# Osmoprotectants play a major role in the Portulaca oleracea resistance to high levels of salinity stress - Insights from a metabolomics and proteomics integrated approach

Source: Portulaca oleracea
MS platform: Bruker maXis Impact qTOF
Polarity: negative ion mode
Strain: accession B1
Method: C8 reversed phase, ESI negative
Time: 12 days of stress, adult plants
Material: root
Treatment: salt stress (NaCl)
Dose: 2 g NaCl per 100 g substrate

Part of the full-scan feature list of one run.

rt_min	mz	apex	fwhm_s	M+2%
0.09	602.0	1.3e6	2	-
0.09	1034.0	1.3e6	3	2
0.09	1334.0	1.1e6	3	3
0.09	1633.9	4.0e5	3	3
0.09	604.0	1.0e4	2	-
0.09	1555.9	8.8e3	2	-
0.09	302.0	2.6e5	2	-
0.09	1305.9	2.0e4	2	-
0.09	1056.0	4.9e3	2	-
0.09	408.0	1.5e3	2	-
0.10	520.9	1.4e4	3	-
0.10	384.9	9.0e3	3	-
0.10	656.9	4.3e3	3	-
0.10	792.9	2.6e3	3	-
0.11	616.0	1.3e6	2	-
0.11	1566.0	1.9e5	2	2
0.12	966.0	5.0e5	2	-
0.12	316.0	1.2e5	2	-
0.12	666.0	4.1e4	2	-
0.12	734.0	3.9e4	4	-
0.12	556.0	3.2e4	2	-
0.12	1268.0	7.5e3	2	-
0.12	968.0	7.2e3	2	-
0.12	586.0	3.8e3	4	-
0.61	310.9	8.8e2	4	-
0.75	310.9	8.2e2	4	-
0.93	377.1	1.9e3	2	-
0.95	341.1	3.7e3	3	-
0.95	315.1	1.4e3	2	-
0.95	387.1	1.3e3	2	-
0.95	316.9	1.2e3	2	-
0.96	313.1	3.8e3	3	-
1.03	337.1	9.7e2	3	-
1.11	311.0	1.1e3	2	-
1.18	966.0	1.4e3	32	-
1.33	316.9	1.9e3	98	-
1.84	966.0	1.1e3	19	-
2.05	966.0	1.0e3	18	-
2.20	693.4	9.3e2	4	-
2.30	966.0	8.4e2	3	-
2.38	833.5	1.9e3	7	-
2.45	966.0	1.0e3	11	-
2.47	695.5	2.9e3	6	-
2.57	966.0	9.7e2	4	-
2.64	687.4	1.1e3	6	-
2.68	619.4	2.8e3	7	-
2.71	607.4	2.8e3	7	-
2.71	620.4	1.0e3	5	-
2.76	671.5	3.8e3	8	-
2.77	739.5	1.1e3	5	-
2.78	672.5	1.5e3	7	-
2.95	621.4	7.8e3	8	-
2.95	689.4	2.3e3	9	-
2.97	383.4	1.3e3	7	-
3.25	459.3	1.5e3	8	-
3.52	714.5	1.2e3	5	-
4.19	487.4	1.7e4	9	-
4.19	601.4	2.2e3	11	-
5.03	806.6	2.2e3	10	-
5.09	889.7	9.4e2	7	-
5.12	888.7	1.9e3	10	-
5.28	501.4	9.4e2	8	-
5.30	471.4	1.7e4	11	-
5.31	515.4	7.7e3	13	-
5.33	629.4	1.9e3	11	-
6.02	384.9	9.0e2	5	-
6.68	543.4	1.0e4	12	-
6.68	657.4	2.6e3	14	-
6.69	499.4	3.6e3	12	-
6.78	310.9	9.2e2	4	-
7.54	384.9	1.0e3	12	-
8.17	384.9	7.8e2	3	-
8.28	571.5	1.1e4	14	-
8.28	685.5	2.9e3	15	-
8.38	527.4	1.4e3	13	-
8.61	384.9	8.9e2	6	-
8.81	384.9	9.0e2	7	-
9.75	384.9	9.2e2	7	-
10.08	599.5	5.4e3	16	-
10.09	713.5	1.7e3	17	-
10.11	714.5	9.2e2	4	-
11.57	384.9	8.5e2	3	-
13.27	310.9	7.6e2	2	-
13.57	384.9	8.7e2	4	-
14.62	384.9	9.0e2	3	-
14.83	384.9	8.4e2	2	-
15.75	384.9	1.1e3	4	-
16.41	384.9	1.1e3	6	-
16.83	384.9	1.0e3	4	-
17.18	384.9	9.3e2	4	-
17.60	384.9	8.6e2	3	-
17.73	384.9	9.2e2	4	-
18.23	384.9	1.1e3	13	-
19.33	310.9	8.6e2	2	-
19.55	310.9	1.0e3	8	-
19.73	310.9	8.0e2	5	-
